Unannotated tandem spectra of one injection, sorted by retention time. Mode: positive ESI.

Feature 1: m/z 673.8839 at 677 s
m/z, Rel. Int.
226.952, 1000
200.953, 608
265.964, 447
336.927, 397
362.929, 309
158.966, 301
627.546, 174
378.902, 156
129.989, 148
296.943, 148
401.938, 146
267.092, 143
596.823, 143
348.269, 135
294.935, 132
583.878, 132
332.918, 130
404.919, 130

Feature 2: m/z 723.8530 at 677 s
m/z, Rel. Int.
226.950, 1000
447.904, 334
294.943, 331
537.919, 231
365.145, 208
430.914, 205
460.922, 205
471.376, 205
566.903, 187
478.359, 179
569.398, 179
265.965, 167
325.160, 167
362.930, 164
613.251, 161
469.934, 156
401.940, 153
310.922, 150

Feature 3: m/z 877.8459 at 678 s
m/z, Rel. Int.
226.950, 1000
430.916, 552
469.921, 506
158.966, 442
265.955, 387
336.930, 297
537.909, 270
472.902, 259
362.914, 253
676.875, 247
401.939, 241
540.897, 241
498.904, 224
404.917, 212
363.931, 186
470.935, 180
605.927, 172
760.827, 172

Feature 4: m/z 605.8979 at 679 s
m/z, Rel. Int.
226.947, 1000
200.952, 930
265.960, 767
129.986, 328
158.964, 233
362.916, 187
216.920, 176
383.171, 171
603.192, 171
308.896, 163
362.946, 146
232.928, 144
227.956, 138
286.777, 138
336.923, 135
95.009, 133
279.115, 130
375.947, 130

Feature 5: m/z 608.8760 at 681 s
m/z, Rel. Int.
336.927, 1000
226.951, 775
200.951, 445
404.919, 388
265.960, 241
447.894, 223
362.933, 149
402.018, 142
158.963, 133
266.977, 124
275.165, 124
378.835, 124
298.316, 117
430.919, 112
540.903, 112
607.227, 112
168.162, 106
307.229, 106

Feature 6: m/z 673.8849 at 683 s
m/z, Rel. Int.
226.949, 1000
265.960, 953
200.953, 667
158.965, 518
336.921, 284
362.929, 269
197.969, 222
216.918, 219
336.982, 202
243.945, 196
535.326, 190
129.990, 172
487.348, 167
266.963, 164
502.865, 158
671.532, 152
396.946, 149
422.880, 149

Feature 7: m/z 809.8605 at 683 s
m/z, Rel. Int.
226.951, 1000
265.959, 566
404.918, 563
336.931, 547
362.928, 511
401.931, 363
200.951, 298
430.918, 278
469.924, 249
403.944, 243
150.128, 230
158.967, 223
498.916, 204
676.853, 204
770.884, 188
294.936, 184
433.032, 184
567.892, 184

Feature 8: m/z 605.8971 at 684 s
m/z, Rel. Int.
200.953, 1000
158.964, 697
226.953, 417
265.959, 373
129.987, 261
336.928, 194
362.935, 162
488.383, 157
267.095, 150
301.211, 143
221.974, 140
201.054, 136
573.346, 136
602.554, 136
227.962, 131
310.928, 128
397.181, 128
534.849, 128

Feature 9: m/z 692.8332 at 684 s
m/z, Rel. Int.
226.952, 1000
200.950, 309
362.923, 285
218.921, 252
352.896, 248
216.926, 193
265.965, 182
366.897, 145
158.967, 140
243.954, 140
430.914, 140
519.360, 134
447.894, 127
162.021, 125
325.128, 125
628.544, 123
337.934, 114
423.326, 114

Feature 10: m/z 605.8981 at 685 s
m/z, Rel. Int.
226.952, 1000
265.960, 843
158.965, 389
200.952, 367
197.975, 315
336.928, 271
294.930, 210
266.961, 198
362.929, 198
130.990, 182
129.987, 176
242.929, 176
227.950, 173
544.482, 170
604.332, 154
363.158, 151
489.354, 151
193.102, 148

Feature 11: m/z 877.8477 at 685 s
m/z, Rel. Int.
226.951, 1000
430.918, 464
362.927, 414
404.914, 348
294.941, 266
469.929, 257
540.885, 257
336.922, 248
472.901, 248
605.910, 241
216.932, 213
90.978, 207
401.934, 207
744.856, 198
217.093, 191
242.922, 188
537.920, 188
432.913, 182

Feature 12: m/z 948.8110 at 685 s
m/z, Rel. Int.
226.952, 1000
362.931, 243
676.868, 226
540.894, 202
608.883, 202
809.857, 194
265.965, 191
744.865, 189
812.850, 183
242.919, 175
294.938, 172
587.557, 156
674.901, 156
907.833, 156
404.912, 143
839.793, 140
945.990, 129
499.915, 127

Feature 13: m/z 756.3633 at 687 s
m/z, Rel. Int.
226.951, 1000
362.925, 705
430.910, 586
472.902, 497
711.375, 450
712.372, 331
100.035, 252
469.910, 245
336.927, 238
713.383, 232
129.984, 202
236.978, 192
352.002, 189
148.047, 176
265.962, 176
608.905, 176
334.002, 172
404.914, 169

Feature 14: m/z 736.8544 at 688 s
m/z, Rel. Int.
226.950, 1000
362.925, 644
430.916, 543
294.937, 421
634.865, 383
702.867, 334
498.902, 310
566.895, 290
430.972, 174
176.974, 165
242.915, 149
733.552, 138
363.927, 131
158.968, 127
381.321, 116
490.868, 116
703.850, 116
265.956, 114

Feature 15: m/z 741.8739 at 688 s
m/z, Rel. Int.
226.948, 1000
265.959, 666
430.917, 574
469.939, 530
200.950, 476
336.927, 443
404.931, 429
158.965, 378
362.926, 365
333.955, 321
401.938, 321
266.970, 294
309.136, 230
739.467, 203
197.986, 199
579.881, 189
446.890, 182
289.127, 179

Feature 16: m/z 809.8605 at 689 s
m/z, Rel. Int.
226.951, 1000
336.928, 734
362.926, 440
158.968, 303
469.925, 291
404.917, 281
401.936, 254
651.869, 226
150.127, 223
402.971, 217
472.885, 214
472.916, 208
430.910, 202
130.987, 199
301.206, 196
718.845, 193
106.954, 183
566.906, 180

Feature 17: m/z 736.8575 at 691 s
m/z, Rel. Int.
226.951, 1000
362.928, 478
430.914, 435
566.888, 253
294.937, 208
634.889, 182
158.962, 154
703.869, 142
370.191, 123
515.342, 119
567.910, 107
364.922, 105
421.092, 103
432.911, 103
387.133, 101
265.962, 99
498.907, 99
363.928, 95

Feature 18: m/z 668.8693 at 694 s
m/z, Rel. Int.
226.951, 1000
430.916, 748
362.929, 641
498.903, 246
158.966, 234
634.869, 141
394.877, 136
431.928, 132
566.885, 129
563.688, 122
599.454, 120
330.988, 112
363.936, 110
567.906, 103
327.917, 100
226.917, 98
242.924, 98
463.865, 97

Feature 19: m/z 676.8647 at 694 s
m/z, Rel. Int.
200.952, 1000
226.951, 909
336.925, 871
265.963, 411
404.915, 350
362.928, 340
129.986, 320
242.947, 259
378.932, 210
228.966, 194
365.273, 191
270.975, 188
430.933, 184
472.904, 184
339.999, 181
227.955, 178
404.996, 178
674.818, 178

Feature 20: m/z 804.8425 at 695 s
m/z, Rel. Int.
226.952, 1000
430.911, 639
362.929, 583
158.965, 349
566.889, 300
702.875, 261
498.906, 251
770.856, 186
227.949, 163
703.876, 145
463.874, 135
437.875, 122
228.958, 120
651.907, 104
530.851, 102
733.618, 98
603.623, 96
634.876, 94

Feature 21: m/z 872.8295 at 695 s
m/z, Rel. Int.
226.952, 1000
430.914, 532
362.927, 397
770.855, 374
634.878, 246
566.894, 240
158.966, 206
858.373, 183
294.947, 168
735.561, 143
598.860, 137
643.434, 124
431.912, 122
380.899, 116
702.848, 111
232.027, 109
520.389, 109
333.938, 107

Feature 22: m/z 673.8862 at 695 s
m/z, Rel. Int.
226.951, 1000
265.964, 899
200.951, 410
362.926, 208
430.915, 192
315.153, 162
198.964, 153
336.926, 153
401.919, 142
366.923, 135
277.969, 117
266.963, 112
310.927, 112
373.948, 110
305.179, 105
436.856, 105
106.953, 103
327.226, 101

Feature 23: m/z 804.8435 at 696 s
m/z, Rel. Int.
226.952, 1000
566.893, 382
430.914, 378
265.971, 254
362.928, 221
498.894, 217
634.877, 191
702.862, 154
294.939, 149
500.904, 133
635.012, 133
771.853, 133
431.916, 130
599.153, 126
703.854, 126
447.894, 124
532.867, 124
393.314, 119

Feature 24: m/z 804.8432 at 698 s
m/z, Rel. Int.
226.951, 1000
362.929, 743
430.915, 729
634.895, 708
498.909, 328
566.890, 215
566.992, 215
268.130, 194
801.705, 194
158.962, 188
227.957, 185
567.106, 176
268.296, 161
536.327, 161
503.013, 158
488.954, 152
540.927, 143
226.986, 137

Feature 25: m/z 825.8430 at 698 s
m/z, Rel. Int.
226.950, 1000
744.851, 552
702.854, 409
673.887, 365
401.943, 356
420.875, 344
488.871, 326
422.893, 304
822.661, 287
362.999, 261
498.895, 257
537.917, 257
363.921, 252
265.974, 244
676.852, 244
434.887, 235
677.831, 226
556.868, 217

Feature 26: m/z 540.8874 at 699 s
m/z, Rel. Int.
200.951, 1000
226.953, 670
197.977, 371
405.197, 211
135.007, 201
446.896, 189
129.988, 186
251.165, 173
378.909, 170
150.128, 164
270.913, 164
158.967, 160
228.954, 160
242.916, 157
244.971, 154
538.388, 145
282.296, 132
243.938, 129

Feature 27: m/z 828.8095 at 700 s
m/z, Rel. Int.
226.950, 1000
420.882, 429
430.907, 391
401.942, 287
472.896, 264
158.961, 258
362.923, 252
498.906, 238
227.953, 229
294.937, 226
490.874, 226
566.878, 186
200.953, 177
488.940, 174
336.924, 168
481.139, 168
488.869, 168
353.091, 165

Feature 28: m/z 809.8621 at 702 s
m/z, Rel. Int.
226.949, 1000
336.925, 385
158.961, 322
265.965, 302
430.912, 290
401.938, 271
469.903, 255
566.883, 245
472.912, 242
404.908, 217
715.910, 207
242.932, 198
665.575, 191
261.185, 188
363.932, 188
582.896, 188
251.988, 185
337.936, 185

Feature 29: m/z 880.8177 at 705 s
m/z, Rel. Int.
226.949, 1000
469.939, 449
362.921, 366
608.890, 351
498.910, 314
605.896, 302
472.897, 286
537.913, 271
540.862, 209
120.987, 197
270.973, 197
607.908, 191
610.891, 188
741.872, 185
393.312, 182
294.941, 172
363.917, 169
658.867, 169

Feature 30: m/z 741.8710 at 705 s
m/z, Rel. Int.
226.952, 1000
265.961, 985
200.956, 553
336.928, 490
294.939, 395
430.924, 343
362.927, 326
158.960, 271
401.928, 268
404.917, 245
129.987, 182
739.619, 182
537.937, 179
435.160, 173
227.958, 170
404.973, 167
447.931, 158
270.976, 156

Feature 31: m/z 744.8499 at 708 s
m/z, Rel. Int.
226.950, 1000
472.905, 440
265.957, 297
401.936, 265
362.925, 263
404.910, 229
469.930, 220
200.943, 218
430.911, 209
608.885, 198
540.889, 191
158.962, 148
635.873, 144
243.950, 137
470.943, 137
267.970, 135
294.940, 135
336.924, 135

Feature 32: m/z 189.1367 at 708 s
m/z, Rel. Int.
134.094, 1000
149.119, 339
174.119, 214
175.134, 184
91.062, 173
148.121, 166
135.103, 125
172.097, 123
131.070, 120
173.135, 112
146.095, 105
158.095, 98
189.138, 85
145.072, 79
150.119, 46

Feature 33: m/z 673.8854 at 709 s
m/z, Rel. Int.
265.963, 1000
226.951, 886
200.950, 729
336.924, 681
129.985, 483
404.905, 356
197.973, 271
362.928, 262
294.937, 202
295.946, 192
615.579, 189
320.896, 186
268.935, 183
640.827, 180
264.933, 177
266.962, 170
447.902, 170
540.918, 170

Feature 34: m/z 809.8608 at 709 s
m/z, Rel. Int.
150.129, 1000
226.953, 327
265.957, 257
200.949, 228
336.927, 204
158.963, 151
430.911, 144
404.918, 133
151.130, 122
401.936, 115
469.920, 103
362.927, 97
472.892, 97
470.931, 89
608.891, 71
576.954, 69
227.949, 68
719.820, 68

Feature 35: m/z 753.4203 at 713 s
m/z, Rel. Int.
685.439, 1000
294.954, 279
265.967, 269
158.962, 259
709.387, 188
277.186, 163
470.002, 161
686.434, 161
200.955, 151
691.922, 143
388.847, 141
711.378, 141
498.913, 136
379.920, 128
90.977, 126
685.597, 126
687.417, 126
687.610, 126

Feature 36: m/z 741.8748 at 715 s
m/z, Rel. Int.
265.962, 1000
226.949, 896
362.932, 821
404.908, 711
336.927, 370
472.896, 331
401.938, 282
430.917, 273
227.949, 240
364.944, 201
229.026, 195
469.926, 195
234.190, 192
337.954, 188
333.946, 182
266.968, 172
432.908, 172
294.935, 169

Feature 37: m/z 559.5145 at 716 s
m/z, Rel. Int.
559.515, 1000
226.951, 204
200.954, 162
158.967, 106
287.185, 63
230.930, 60
140.960, 59
148.935, 59
216.919, 59
362.918, 57
218.917, 55
366.895, 52
403.335, 50
557.350, 50
516.500, 49
352.997, 48
517.509, 48
556.345, 48

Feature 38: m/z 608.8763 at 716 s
m/z, Rel. Int.
336.925, 1000
226.952, 614
200.951, 584
404.920, 507
362.931, 311
265.963, 225
430.926, 193
472.901, 190
401.939, 161
201.963, 153
129.984, 150
333.937, 134
357.252, 134
130.983, 129
249.168, 129
607.172, 129
266.964, 126
507.866, 123

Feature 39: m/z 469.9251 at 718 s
m/z, Rel. Int.
129.987, 1000
226.947, 252
200.950, 233
221.985, 189
468.217, 177
368.123, 173
198.950, 170
107.965, 148
230.078, 148
132.990, 145
338.957, 139
338.927, 136
467.308, 129
265.963, 114
267.016, 114
345.244, 107
409.316, 101
158.964, 82

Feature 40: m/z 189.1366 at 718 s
m/z, Rel. Int.
134.096, 1000
149.120, 358
148.108, 170
174.117, 145
172.107, 112
135.099, 108
157.080, 108
159.092, 106
150.121, 101
160.109, 101
134.117, 90
171.098, 83
172.089, 74
159.167, 60
144.082, 51

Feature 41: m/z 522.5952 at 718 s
m/z, Rel. Int.
522.599, 1000
200.946, 126
362.922, 121
230.921, 102
226.946, 97
433.288, 97
129.989, 90
319.168, 90
140.957, 88
135.002, 86
371.963, 79
385.162, 78
306.201, 74
252.997, 71
268.295, 71
211.028, 69
435.263, 64
184.889, 62

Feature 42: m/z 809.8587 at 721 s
m/z, Rel. Int.
150.126, 1000
430.920, 819
265.962, 691
226.949, 653
242.926, 392
362.928, 385
469.918, 372
158.961, 358
498.909, 354
404.912, 351
634.853, 344
336.930, 278
370.962, 233
279.034, 219
769.860, 219
393.294, 215
151.131, 205
440.150, 205

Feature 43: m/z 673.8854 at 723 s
m/z, Rel. Int.
200.951, 1000
226.949, 991
158.964, 645
265.963, 624
430.912, 484
336.931, 467
362.924, 292
469.938, 262
404.914, 201
201.954, 181
227.957, 181
331.187, 181
130.992, 172
268.964, 172
283.983, 166
242.925, 160
530.868, 160
133.979, 157

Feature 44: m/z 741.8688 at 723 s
m/z, Rel. Int.
265.962, 1000
226.950, 960
158.966, 645
336.925, 415
404.914, 329
447.901, 269
401.935, 259
207.054, 252
227.951, 252
362.922, 246
294.940, 226
472.902, 226
635.346, 226
266.967, 223
532.383, 203
430.921, 193
434.906, 189
311.925, 183

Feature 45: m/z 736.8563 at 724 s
m/z, Rel. Int.
226.950, 1000
430.912, 472
158.962, 460
498.901, 440
362.929, 301
634.877, 249
566.890, 219
294.939, 207
702.866, 167
363.929, 133
703.877, 129
174.944, 122
366.137, 122
363.176, 110
567.898, 110
227.954, 108
398.350, 106
465.215, 102

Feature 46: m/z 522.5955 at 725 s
m/z, Rel. Int.
522.596, 1000
158.964, 89
162.943, 88
226.947, 82
319.118, 80
333.199, 80
452.266, 80
200.951, 73
226.982, 73
333.087, 72
381.298, 72
386.132, 69
387.161, 69
227.963, 66
226.131, 60
250.953, 54
520.587, 54
291.120, 50

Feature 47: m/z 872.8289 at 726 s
m/z, Rel. Int.
226.951, 1000
362.926, 803
430.916, 664
158.964, 581
498.910, 350
838.820, 302
566.897, 271
770.849, 265
227.952, 239
634.886, 231
294.943, 205
740.803, 194
702.855, 182
259.089, 177
802.817, 168
635.316, 154
772.852, 148
520.838, 145

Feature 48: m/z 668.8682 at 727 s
m/z, Rel. Int.
226.951, 1000
430.917, 865
362.928, 520
294.940, 354
498.905, 286
158.963, 282
566.893, 237
326.892, 184
634.899, 176
242.938, 155
385.262, 139
363.971, 137
325.932, 117
366.897, 117
227.954, 112
430.870, 112
396.965, 108
601.558, 108

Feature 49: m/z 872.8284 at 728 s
m/z, Rel. Int.
226.951, 1000
498.899, 527
430.917, 389
362.927, 345
770.844, 281
702.874, 259
158.967, 224
605.912, 187
566.894, 172
556.897, 167
226.989, 145
228.967, 145
374.114, 140
707.863, 138
664.992, 130
704.869, 116
537.923, 113
677.356, 113

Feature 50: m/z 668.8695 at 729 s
m/z, Rel. Int.
226.953, 1000
362.930, 739
430.913, 471
158.963, 467
498.908, 384
431.915, 278
566.898, 208
634.892, 183
294.933, 176
499.939, 137
266.959, 122
227.949, 120
602.505, 118
392.930, 114
364.940, 110
420.907, 110
259.911, 108
330.254, 104

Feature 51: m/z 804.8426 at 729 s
m/z, Rel. Int.
226.953, 1000
362.928, 651
430.916, 517
158.962, 492
634.879, 423
770.857, 305
702.854, 264
242.926, 258
294.940, 247
566.895, 239
498.906, 236
431.915, 234
771.859, 176
227.955, 173
159.978, 157
193.120, 154
615.476, 154
446.417, 148

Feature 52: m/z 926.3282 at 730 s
m/z, Rel. Int.
226.948, 1000
362.921, 365
498.915, 241
430.921, 222
651.872, 222
923.974, 186
363.927, 162
702.863, 160
787.859, 150
158.962, 143
921.981, 132
472.893, 124
584.887, 122
652.867, 115
720.839, 111
855.826, 111
624.831, 105
719.822, 105

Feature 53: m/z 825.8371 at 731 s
m/z, Rel. Int.
226.953, 1000
430.916, 468
158.966, 400
498.905, 287
624.855, 242
265.993, 206
537.914, 189
692.846, 189
289.158, 180
608.885, 180
289.128, 175
161.120, 172
265.960, 166
664.359, 166
809.891, 161
228.957, 152
134.999, 149
469.916, 149

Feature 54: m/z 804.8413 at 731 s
m/z, Rel. Int.
226.951, 1000
430.913, 501
158.965, 369
362.928, 292
702.859, 232
668.859, 195
770.881, 184
498.894, 178
634.881, 159
566.881, 155
485.891, 126
431.914, 119
703.868, 119
537.105, 110
432.916, 101
90.975, 97
270.985, 96
336.952, 94

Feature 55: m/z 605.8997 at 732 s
m/z, Rel. Int.
200.952, 1000
226.952, 879
265.962, 550
274.139, 169
328.162, 169
561.319, 169
221.967, 166
249.169, 163
266.967, 163
463.094, 163
129.985, 160
307.170, 157
268.945, 154
351.246, 145
158.964, 142
301.172, 142
363.928, 142
603.385, 142

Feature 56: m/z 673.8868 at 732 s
m/z, Rel. Int.
265.963, 1000
226.953, 943
336.925, 770
129.986, 687
200.951, 600
158.965, 293
268.932, 210
540.977, 203
227.967, 197
404.915, 197
149.018, 193
469.911, 187
671.564, 180
310.906, 177
160.968, 173
362.937, 173
266.971, 170
401.940, 170

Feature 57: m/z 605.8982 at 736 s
m/z, Rel. Int.
200.951, 1000
226.950, 647
265.965, 376
158.965, 370
336.926, 275
129.990, 225
242.924, 212
570.852, 161
602.553, 153
604.323, 145
457.357, 142
239.092, 140
362.927, 124
438.180, 124
239.970, 119
364.282, 117
304.970, 114
366.397, 114

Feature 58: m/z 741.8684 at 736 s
m/z, Rel. Int.
226.950, 1000
265.963, 317
336.922, 229
158.964, 215
200.952, 215
430.927, 177
406.950, 168
498.897, 163
402.957, 161
379.925, 152
488.872, 143
469.925, 136
90.977, 131
181.078, 131
227.949, 129
267.059, 127
243.028, 125
413.363, 118

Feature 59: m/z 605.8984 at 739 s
m/z, Rel. Int.
265.964, 1000
226.951, 477
242.925, 456
158.961, 404
266.963, 392
200.951, 368
336.923, 301
507.876, 201
330.203, 188
198.954, 170
362.931, 170
129.988, 164
300.921, 158
315.122, 158
437.189, 158
301.204, 155
351.172, 152
603.394, 149

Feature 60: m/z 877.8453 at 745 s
m/z, Rel. Int.
226.952, 1000
362.925, 886
336.926, 529
472.909, 426
469.926, 363
401.934, 318
430.913, 312
158.965, 266
228.962, 266
265.958, 253
537.921, 242
333.950, 218
431.900, 218
129.992, 204
227.949, 190
855.867, 187
702.870, 180
634.896, 177

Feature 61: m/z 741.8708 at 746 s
m/z, Rel. Int.
226.950, 1000
265.966, 661
401.938, 530
404.912, 483
336.927, 473
158.964, 383
200.954, 305
362.924, 285
400.197, 235
402.929, 232
498.906, 232
266.970, 228
692.794, 221
559.572, 218
201.963, 211
404.973, 205
634.886, 201
401.995, 191

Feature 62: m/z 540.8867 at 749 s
m/z, Rel. Int.
200.951, 1000
226.948, 265
197.975, 152
158.968, 146
135.000, 141
311.932, 117
265.958, 115
129.991, 113
265.970, 113
132.981, 106
268.058, 106
108.954, 96
158.954, 91
242.919, 91
371.166, 91
451.210, 91
162.994, 89
310.942, 85

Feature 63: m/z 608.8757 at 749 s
m/z, Rel. Int.
336.925, 1000
200.953, 466
226.952, 464
270.979, 358
404.913, 327
265.959, 266
472.897, 191
430.922, 149
335.023, 144
379.910, 144
202.960, 137
401.952, 131
158.968, 128
243.938, 124
362.923, 122
469.914, 122
378.905, 117
407.158, 113

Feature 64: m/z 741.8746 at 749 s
m/z, Rel. Int.
226.949, 1000
336.928, 638
265.962, 578
362.925, 373
158.966, 253
472.903, 248
294.940, 229
200.957, 221
404.916, 215
228.966, 180
420.899, 172
430.917, 172
257.062, 158
364.935, 158
608.856, 158
105.069, 153
266.965, 150
447.897, 147

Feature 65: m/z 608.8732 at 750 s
m/z, Rel. Int.
226.950, 1000
336.925, 803
200.951, 742
265.963, 380
447.904, 328
158.965, 267
404.911, 249
405.925, 212
492.554, 197
379.912, 188
266.952, 180
243.931, 162
367.253, 156
201.956, 154
472.912, 142
468.225, 139
502.877, 139
197.966, 136

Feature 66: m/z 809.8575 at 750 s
m/z, Rel. Int.
226.951, 1000
362.922, 457
540.897, 312
430.907, 253
469.924, 253
158.963, 231
573.167, 162
605.902, 162
537.929, 160
242.924, 158
401.946, 150
404.906, 148
498.906, 144
472.902, 138
151.119, 134
671.558, 130
422.883, 126
227.954, 125

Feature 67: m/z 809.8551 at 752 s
m/z, Rel. Int.
226.947, 1000
265.959, 737
150.124, 534
362.925, 447
401.936, 415
336.925, 379
469.924, 342
498.904, 247
200.959, 222
158.963, 211
634.884, 203
294.936, 192
305.187, 192
537.913, 192
378.899, 176
566.894, 173
431.924, 163
472.906, 163

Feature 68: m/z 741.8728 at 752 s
m/z, Rel. Int.
226.948, 1000
265.962, 817
294.936, 406
498.895, 303
200.954, 289
404.903, 256
362.928, 253
430.907, 222
158.964, 203
469.383, 200
336.924, 194
334.959, 175
227.964, 169
438.173, 167
333.956, 161
292.268, 158
175.940, 156
515.883, 156

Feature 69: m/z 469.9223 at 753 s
m/z, Rel. Int.
129.987, 1000
198.966, 220
132.965, 206
200.953, 189
221.973, 182
90.977, 179
226.946, 179
289.144, 179
197.970, 159
216.929, 159
265.965, 155
158.960, 145
220.978, 145
153.986, 142
216.053, 98
466.509, 91
416.345, 78

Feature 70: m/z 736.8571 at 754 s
m/z, Rel. Int.
226.952, 1000
430.916, 881
362.925, 365
498.900, 339
634.875, 249
158.966, 185
635.906, 183
566.892, 140
703.872, 130
294.934, 123
228.951, 97
336.928, 95
135.000, 92
432.931, 92
704.868, 86
302.979, 85
566.942, 85
735.346, 85

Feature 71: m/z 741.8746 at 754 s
m/z, Rel. Int.
226.952, 1000
401.941, 741
430.916, 635
362.930, 515
469.927, 471
540.888, 471
472.905, 418
333.951, 323
265.965, 285
651.902, 253
537.924, 238
300.080, 209
608.881, 200
200.954, 188
404.897, 182
470.941, 182
328.060, 179
242.930, 171

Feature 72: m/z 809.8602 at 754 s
m/z, Rel. Int.
226.951, 1000
150.126, 580
430.904, 511
265.962, 417
158.964, 404
336.929, 378
362.925, 349
401.938, 313
498.902, 287
175.045, 212
334.957, 202
432.914, 202
514.867, 202
615.348, 202
294.942, 199
606.131, 189
177.113, 186
566.891, 182

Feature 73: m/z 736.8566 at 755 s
m/z, Rel. Int.
226.952, 1000
430.918, 666
362.926, 527
634.880, 438
498.921, 328
294.944, 323
498.906, 275
158.964, 264
566.890, 224
242.929, 156
433.929, 121
466.232, 121
227.953, 120
567.900, 120
702.881, 120
635.877, 112
147.057, 104
469.940, 104

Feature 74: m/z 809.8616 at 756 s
m/z, Rel. Int.
226.952, 1000
150.127, 677
362.929, 463
265.965, 435
430.918, 426
401.952, 298
294.943, 292
469.923, 289
200.958, 220
363.929, 211
605.930, 193
158.966, 189
566.899, 186
500.909, 183
540.905, 180
333.945, 165
737.527, 165
135.102, 161

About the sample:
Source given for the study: Scleractinia
Mass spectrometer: maXis
Preparation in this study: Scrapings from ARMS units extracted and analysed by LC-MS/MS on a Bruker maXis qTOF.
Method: maXis qTOF LC-MS
Material: ARMS unit scrapings
Setting: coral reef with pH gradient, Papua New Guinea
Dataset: Papua New Guinea pH gradient ARMS
Repository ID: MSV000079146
